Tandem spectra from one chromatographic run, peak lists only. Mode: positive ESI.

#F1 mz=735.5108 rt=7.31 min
69.0102 3
98.0008 3
115.9537 3
184.0735 16
255.9093 3
277.1333 83
337.1192 4
337.1533 6
337.1899 4
375.4157 3
598.5500 3
735.5086 100

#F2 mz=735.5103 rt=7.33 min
154.1930 4
165.9840 5
184.0731 22
277.1335 57
303.0487 12
304.0529 15
305.0551 10
455.1365 6
526.2383 5
735.5098 100

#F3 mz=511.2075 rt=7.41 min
98.9849 2
282.2547 2
437.1346 8
438.1417 25
467.1812 18
511.2076 100

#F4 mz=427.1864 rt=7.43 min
282.0966 2
308.1161 4
309.0842 6
309.1202 14
311.1002 3
324.3270 5
325.1182 6
326.0894 28
327.0977 7
335.1027 8
338.0856 3
344.1467 3
353.1127 100
383.1593 16
409.1752 32
427.1812 54

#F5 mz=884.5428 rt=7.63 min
473.1971 3
474.2044 3
530.2289 3
533.2175 16
534.2260 8
545.2175 29
546.2224 2
547.2335 18
548.2351 12
562.2551 6
574.2204 4
605.2383 32
606.2461 27
607.2526 18
608.2581 15
852.5162 6
856.5492 2
884.5421 100

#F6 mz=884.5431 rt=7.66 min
474.2028 3
506.2257 3
517.2271 3
530.2285 3
533.2175 17
534.2244 9
545.2175 31
547.2336 18
548.2363 14
562.2559 6
574.2213 4
605.2387 33
606.2458 26
607.2531 16
608.2574 17
852.5104 8
856.5469 4
884.5417 100

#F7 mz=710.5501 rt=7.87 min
56.0502 6
60.0451 3
95.0857 3
96.0812 4
133.1013 3
147.1166 3
236.1488 5
259.2415 16
272.2579 13
276.2683 100
294.2786 8
338.3061 3
368.3159 7
472.3607 4
474.3782 9
530.4926 18
532.5085 7
548.5044 4

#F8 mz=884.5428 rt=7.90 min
473.1945 3
474.2046 4
517.2219 3
533.2182 18
534.2256 9
545.2181 36
546.2240 3
547.2338 18
548.2368 11
562.2560 6
574.2193 4
605.2393 36
606.2458 29
607.2535 15
608.2577 13
852.5157 7
856.5430 3
884.5428 100

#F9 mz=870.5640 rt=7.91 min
459.2176 3
460.2252 2
492.2511 2
516.2528 1
519.2382 11
520.2460 7
531.2386 10
532.2470 1
533.2543 6
534.2572 2
548.2772 5
560.2406 1
591.2599 11
592.2664 27
593.2742 7
594.2791 3
838.5344 3
870.5633 100

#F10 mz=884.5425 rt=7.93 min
474.2030 3
517.2205 2
530.2289 3
533.2176 17
534.2255 8
545.2175 32
546.2220 2
547.2334 15
548.2374 8
562.2567 7
574.2186 3
605.2390 32
606.2460 28
607.2537 12
608.2576 12
852.5178 7
856.5483 2
884.5428 100

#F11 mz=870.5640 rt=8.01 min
459.2178 3
460.2249 2
492.2512 3
516.2498 1
519.2384 11
520.2460 9
531.2384 12
532.2459 1
533.2537 7
534.2579 1
548.2775 5
560.2419 2
591.2592 12
592.2666 27
593.2740 7
594.2791 3
838.5364 3
870.5632 100

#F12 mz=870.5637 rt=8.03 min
459.2179 3
460.2249 2
492.2523 2
516.2519 1
519.2384 12
520.2460 8
531.2384 11
532.2480 1
533.2539 6
534.2571 1
548.2776 5
560.2392 2
591.2596 11
592.2664 26
593.2740 5
594.2784 3
838.5365 3
870.5632 100

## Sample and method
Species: Ochrosia elliptica
Acquired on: Orbitrap Fusion
Study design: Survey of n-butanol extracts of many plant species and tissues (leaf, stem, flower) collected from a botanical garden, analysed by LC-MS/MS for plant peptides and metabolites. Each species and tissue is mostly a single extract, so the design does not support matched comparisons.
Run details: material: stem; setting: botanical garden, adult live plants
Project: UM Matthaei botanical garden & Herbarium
